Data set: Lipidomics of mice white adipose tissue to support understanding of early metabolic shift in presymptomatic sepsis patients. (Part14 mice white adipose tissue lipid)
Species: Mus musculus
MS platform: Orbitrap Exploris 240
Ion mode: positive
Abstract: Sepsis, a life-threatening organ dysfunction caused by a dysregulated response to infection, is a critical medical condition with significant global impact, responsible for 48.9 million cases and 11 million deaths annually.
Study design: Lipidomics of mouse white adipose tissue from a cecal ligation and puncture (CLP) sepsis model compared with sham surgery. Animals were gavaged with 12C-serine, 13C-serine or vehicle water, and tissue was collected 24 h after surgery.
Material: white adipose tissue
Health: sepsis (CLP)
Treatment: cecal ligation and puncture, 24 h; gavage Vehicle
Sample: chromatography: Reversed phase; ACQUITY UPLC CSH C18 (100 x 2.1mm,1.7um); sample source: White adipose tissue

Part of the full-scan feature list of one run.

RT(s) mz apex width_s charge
790 1203.046 3.2e6 4 1
790 245.226 9.4e5 3 -
790 999.290 9.4e5 4 -
790 834.256 7.9e5 3 -
790 1049.203 6.5e5 7 -
790 774.253 8.5e6 4 1
790 640.577 4.8e6 4 -
790 757.226 2.6e6 5 1
790 667.176 2.5e6 4 -
790 668.178 2.4e6 4 -
790 624.556 2.2e6 3 1
790 669.176 2.0e6 3 -
790 712.587 1.5e6 5 1
790 331.284 1.3e6 4 -
790 1270.977 1.3e6 5 -
791 778.575 3.0e6 4 -
791 677.467 2.7e6 7 1
791 1194.220 2.1e6 20 -
791 482.405 7.5e5 5 -
792 760.225 8.2e5 6 -
792 355.070 2.7e6 4 -
792 268.331 9.2e5 3 -
793 1113.333 5.0e6 4 -
793 1093.236 3.3e6 3 1
793 299.062 2.9e6 4 -
793 1134.255 2.9e6 4 -
793 1075.459 2.4e6 3 -
793 359.028 2.3e6 4 -
793 1037.272 2.3e6 4 1
793 268.978 2.2e6 3 -
793 285.010 1.6e6 3 -
793 738.548 1.5e6 9 -
793 371.101 1.2e6 8 -
793 389.397 1.1e6 18 -
794 1040.300 4.2e6 3 1
794 840.648 1.5e6 9 -
794 814.633 8.8e6 6 1
794 905.711 5.9e6 4 1
794 968.213 3.4e6 3 1
794 1044.203 3.4e6 10 -
794 967.209 3.0e6 3 -
794 768.555 2.3e6 5 -
794 1365.093 2.3e6 5 1
794 1137.253 1.9e6 8 -
794 360.362 1.5e6 11 -
795 1045.204 4.1e6 10 1
795 1058.257 2.8e6 5 -
795 650.571 1.9e6 5 -
795 1264.047 1.8e6 5 -
795 227.450 1.5e6 6 -
796 592.566 3.9e6 5 1
796 1059.257 3.1e6 3 1
796 703.483 2.5e6 6 -
796 1195.221 1.9e6 21 1
796 624.237 1.2e6 5 -
796 203.086 4.1e6 9 -
796 1255.078 3.8e6 4 1
796 680.563 1.9e6 5 -
796 1322.006 1.8e6 4 1
796 732.541 1.3e6 6 -
796 998.287 1.1e6 6 -
797 692.618 7.7e6 5 1
797 772.584 1.9e6 5 -
798 712.586 2.0e6 3 -
798 709.499 9.4e5 3 -
798 799.668 4.0e6 5 1
798 758.628 3.4e6 3 1
798 388.394 2.8e6 42 -
798 1047.202 2.5e6 9 1
798 766.571 1.7e6 4 1
798 1298.341 1.5e6 3 -
798 793.583 1.4e6 2 -
798 1296.342 1.1e6 3 1
798 731.601 6.8e5 3 -
798 696.649 5.6e5 6 -
799 773.653 5.7e6 5 1
799 707.523 1.6e6 3 -
799 777.574 1.5e6 3 -
799 774.251 1.3e6 3 -
799 744.616 1.3e6 3 -
799 775.253 1.2e6 3 -
799 776.248 1.2e6 3 -
799 811.602 1.0e6 5 -
799 819.604 9.3e5 5 -
799 783.578 7.0e5 5 -
799 793.693 6.9e5 4 -
799 832.611 6.9e5 5 -
799 1224.326 6.0e5 5 -
799 766.235 5.6e5 7 -
799 1222.325 5.4e5 5 -
799 753.560 4.7e5 5 -
799 841.496 4.7e5 4 -
799 845.246 4.6e5 3 -
799 660.556 2.6e6 5 1
799 1041.298 2.4e6 3 -
799 1043.298 1.4e6 3 -
799 796.584 1.2e6 4 -
799 785.585 8.1e5 5 -
799 806.597 7.5e5 5 -
799 771.467 7.0e5 4 -
799 803.476 7.0e5 5 -
799 631.471 6.6e5 5 -
799 767.679 6.3e5 5 -
799 828.486 5.0e5 5 -
800 1011.743 1.7e6 4 1
800 831.695 1.6e6 5 1
800 776.617 1.5e6 5 1
800 665.513 1.3e6 4 -
800 813.685 1.2e6 5 1
800 1114.336 1.1e6 5 1
800 950.705 9.0e5 3 -
800 830.610 6.0e5 5 -
800 1113.333 5.8e5 7 -
800 1117.340 5.1e5 7 -
800 839.369 4.6e5 4 -
800 788.464 4.4e5 3 -
801 536.613 8.1e6 4 1
801 822.603 8.2e5 5 1
801 756.560 7.2e5 3 -
801 805.678 7.6e5 4 -
801 848.621 6.4e5 4 -
801 1212.896 5.1e5 3 -
802 690.604 3.4e6 3 -
802 1286.047 1.1e6 4 1
802 1037.759 8.8e5 3 1
802 718.635 5.6e5 7 -
802 973.923 4.6e5 3 -
802 985.730 4.5e5 10 -
802 622.578 4.4e5 3 -
803 717.543 1.2e6 4 1
803 644.598 1.2e6 3 1
803 645.544 6.6e5 7 -
803 806.477 5.4e5 5 -
803 714.599 5.2e5 4 -
803 605.585 5.1e5 4 -
803 686.572 2.9e6 5 1
803 772.622 2.4e6 5 1
803 908.239 2.2e6 3 1
803 691.528 1.8e6 5 1
803 664.551 8.4e5 7 1
803 293.247 5.7e5 5 -
803 892.296 5.6e5 7 1
803 794.599 4.7e5 5 -
804 1222.018 9.1e5 4 1
804 834.119 6.7e5 5 -
804 707.498 6.2e5 4 -
805 1044.204 5.7e6 6 1
805 603.496 5.3e6 4 1
805 598.541 5.0e6 4 1
805 1100.267 4.7e6 6 1
805 1134.254 3.6e6 7 1
805 565.567 2.0e6 7 1
805 638.656 1.9e6 7 1
805 1138.251 1.6e6 7 1
805 619.471 1.6e6 4 1
805 640.589 7.2e5 4 -
805 1184.003 6.3e5 3 1
805 853.634 4.6e5 7 -
805 802.632 4.9e6 5 1
805 1190.316 2.7e6 6 1
805 829.680 1.6e6 4 1
805 1087.251 1.1e6 5 1
805 759.224 8.3e5 4 1
805 563.503 8.3e5 4 1
805 653.512 6.8e5 4 1
805 844.644 6.2e5 3 1
805 1051.154 6.1e5 5 1
805 1162.284 5.6e5 6 -
805 1032.168 5.4e5 6 -
805 900.709 4.6e5 3 -
805 610.625 4.4e5 17 1
805 1043.774 4.4e5 5 -
806 748.621 2.5e6 5 1
806 1072.234 1.5e6 5 1
806 1086.250 1.0e6 5 -
806 1250.282 1.0e6 12 1
806 648.556 9.7e5 4 1
807 799.669 6.2e6 5 1
807 683.501 5.5e6 5 1
807 780.590 4.0e6 4 1
807 704.619 2.8e6 5 1
807 691.607 1.5e6 5 -
807 744.206 1.2e6 3 1
807 1248.034 7.2e5 5 1
807 600.520 6.3e5 5 -
807 1312.064 4.9e5 6 1
807 924.270 2.5e6 4 1
807 804.592 1.9e6 5 1
807 1274.050 1.1e6 3 1
807 1011.743 9.5e5 3 1
807 1020.558 5.4e5 5 -
808 644.562 3.3e6 4 1
808 649.517 2.5e6 4 1
808 627.537 2.2e6 7 1
808 647.492 5.0e5 3 -
808 970.297 4.9e5 3 -
809 666.605 1.5e6 5 -
809 665.492 9.0e5 4 1
809 589.519 8.9e5 5 1
809 1236.033 7.5e5 4 1
